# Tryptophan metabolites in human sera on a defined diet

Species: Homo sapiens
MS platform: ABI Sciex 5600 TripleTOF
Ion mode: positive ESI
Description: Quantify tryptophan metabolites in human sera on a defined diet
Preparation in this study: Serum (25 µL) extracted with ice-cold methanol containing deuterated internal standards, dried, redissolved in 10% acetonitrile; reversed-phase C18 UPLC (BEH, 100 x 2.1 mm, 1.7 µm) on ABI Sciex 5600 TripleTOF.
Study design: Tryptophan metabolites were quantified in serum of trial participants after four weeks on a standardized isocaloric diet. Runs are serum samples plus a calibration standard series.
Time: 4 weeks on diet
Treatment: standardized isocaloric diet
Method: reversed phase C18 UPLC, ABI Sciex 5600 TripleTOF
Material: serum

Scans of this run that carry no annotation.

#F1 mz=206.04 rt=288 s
55.91 56
89.90 53
91.01 36
151.83 46
177.92 100

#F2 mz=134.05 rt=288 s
51.00 51
57.90 66
74.90 62
77.00 38
134.01 100

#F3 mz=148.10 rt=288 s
57.91 87
65.01 23
71.89 72
77.00 100
104.98 29

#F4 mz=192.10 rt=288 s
55.91 12
56.91 50
65.00 40
66.00 61
71.90 14
72.90 92
100.88 100
133.84 77

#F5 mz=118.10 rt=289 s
55.91 49
55.91 8
57.90 26
58.04 85
59.04 17
59.90 29
61.90 7
71.89 15
72.90 100
76.89 13

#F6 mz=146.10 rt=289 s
55.91 100
56.91 18
59.90 34
71.90 10
72.90 57
72.91 15
91.01 35
100.91 24
101.91 12
145.99 15

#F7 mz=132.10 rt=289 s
50.99 14
55.91 51
56.91 17
56.93 17
62.95 36
71.89 4
72.90 26
72.90 100
73.90 46
90.86 10

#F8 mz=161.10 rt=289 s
55.91 53
57.90 34
72.90 26
74.90 100
77.00 9
84.92 46
98.92 40
115.00 11
115.91 11
124.91 34

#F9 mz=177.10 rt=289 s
55.91 73
56.91 13
71.90 20
72.90 100
73.91 8
89.90 12
96.91 50
97.92 9
117.88 49
158.89 24

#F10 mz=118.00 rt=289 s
55.91 59
58.04 74
59.04 14
59.90 25
71.89 25
72.04 8
72.90 100
76.89 27
89.90 13
118.03 42

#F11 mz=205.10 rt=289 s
55.91 52
65.01 38
89.90 44
96.91 92
101.89 24
115.00 100
117.88 76
117.90 76

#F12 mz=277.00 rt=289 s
55.90 47
57.90 71
113.89 100
135.92 73
